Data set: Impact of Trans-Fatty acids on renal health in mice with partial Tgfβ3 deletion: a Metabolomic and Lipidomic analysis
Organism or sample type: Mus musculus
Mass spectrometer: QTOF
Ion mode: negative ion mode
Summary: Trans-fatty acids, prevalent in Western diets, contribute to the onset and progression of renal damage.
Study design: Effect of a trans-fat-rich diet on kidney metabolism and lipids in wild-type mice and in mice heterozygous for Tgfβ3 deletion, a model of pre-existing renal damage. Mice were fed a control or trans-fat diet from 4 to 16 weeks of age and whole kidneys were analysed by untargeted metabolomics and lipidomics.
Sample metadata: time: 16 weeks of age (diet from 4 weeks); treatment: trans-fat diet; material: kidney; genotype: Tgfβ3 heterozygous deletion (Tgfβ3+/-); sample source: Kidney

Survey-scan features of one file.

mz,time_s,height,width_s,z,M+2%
329.030,1175,1.6e3,166,-,-
402.976,1175,9.6e2,20,-,-
207.970,1176,9.2e2,40,-,-
86.954,1176,9.1e2,46,-,-
321.212,1177,8.6e2,18,-,-
804.460,1179,2.4e3,11,1,47
794.432,1179,2.2e3,12,1,74
1127.167,1180,1.5e3,177,-,-
814.490,1180,1.3e3,12,1,-
123.878,1180,8.8e2,30,-,-
241.057,1181,9.4e2,29,-,-
365.922,1183,9.1e2,15,-,-
1119.137,1183,8.8e2,55,-,-
1116.140,1184,1.8e3,173,-,-
252.996,1185,9.5e2,38,-,-
301.932,1187,1.6e3,228,-,-
806.984,1187,9.7e2,60,-,-
139.891,1187,9.0e2,39,-,-
684.606,1189,2.4e3,10,1,46
776.570,1189,1.3e3,13,-,-
762.622,1189,9.8e2,8,-,-
711.626,1190,2.6e3,11,1,-
648.630,1190,1.4e3,11,-,-
773.496,1190,9.6e2,7,-,-
786.529,1192,1.3e3,34,-,-
202.931,1192,1.1e3,107,-,-
954.103,1197,9.3e2,59,-,-
258.981,1197,8.6e2,12,-,-
928.681,1198,2.7e3,48,1,-
182.898,1198,1.0e3,39,-,-
671.029,1198,9.7e2,82,-,-
545.969,1198,8.8e2,29,-,-
1176.161,1199,1.8e3,161,-,-
1171.213,1200,1.1e3,135,-,-
995.665,1202,1.6e3,60,-,-
1004.615,1202,1.0e3,56,-,-
1174.165,1203,1.5e3,126,1,-
672.026,1203,1.0e3,208,-,-
1178.154,1203,1.0e3,136,-,-
1170.212,1206,1.0e3,139,-,-
1005.619,1206,9.3e2,59,-,-
522.990,1207,1.2e3,7,-,-
57.962,1208,9.3e2,18,-,-
1115.144,1209,1.8e3,175,-,-
1187.188,1209,8.7e2,75,-,-
918.670,1210,2.1e3,15,-,-
330.896,1211,8.8e2,23,-,-
1198.188,1212,1.6e3,170,-,-
70.999,1212,9.7e2,6,-,-
996.668,1213,1.1e3,53,-,-
524.981,1213,9.2e2,30,-,-
294.182,1213,9.1e2,15,-,-
1162.177,1213,9.0e2,84,-,-
123.878,1213,8.7e2,11,-,-
919.674,1214,1.2e3,20,-,-
597.010,1214,8.8e2,10,-,-
99.945,1215,1.5e3,8,-,-
376.949,1215,1.1e3,77,-,-
258.983,1216,1.0e3,13,-,-
1128.165,1216,1.0e3,176,-,-
1201.186,1217,1.2e3,180,-,-
291.885,1217,8.7e2,11,-,-
730.051,1218,8.8e2,39,-,-
793.656,1220,1.0e3,8,-,-
740.677,1223,1.1e3,25,-,-
117.935,1224,1.0e3,39,-,-
202.936,1225,9.8e2,8,-,-
139.891,1226,9.1e2,8,-,-
143.941,1226,8.8e2,11,-,-
236.950,1227,1.2e3,47,-,-
522.982,1227,1.0e3,28,-,-
890.950,1227,9.4e2,57,-,-
363.927,1227,9.0e2,66,-,-
449.971,1229,1.3e3,246,-,-
86.977,1231,9.6e2,36,-,-
148.954,1231,8.7e2,28,-,-
1177.160,1232,1.3e3,188,-,-
744.048,1232,1.1e3,274,-,-
388.873,1232,9.1e2,36,-,-
372.901,1232,8.6e2,34,-,-
99.945,1233,1.4e3,17,-,-
174.908,1233,8.8e2,14,-,-
745.047,1234,8.7e2,104,-,-
322.888,1235,1.2e3,84,-,-
250.145,1235,9.7e2,46,-,-
97.946,1235,8.9e2,52,-,-
139.891,1236,9.0e2,11,-,-
1186.189,1237,1.4e3,134,-,-
178.953,1237,1.0e3,4,-,-
952.108,1238,8.9e2,153,-,-
224.966,1239,1.1e3,33,-,-
1185.194,1240,1.2e3,154,-,-
1036.156,1240,8.9e2,39,-,-
213.916,1241,8.9e2,89,-,-
1190.160,1242,1.7e3,152,-,-
152.901,1243,9.4e2,15,-,-
260.915,1243,8.6e2,12,-,-
309.859,1244,1.0e3,33,-,-
148.918,1244,9.3e2,7,-,-
236.949,1245,1.1e3,8,-,-
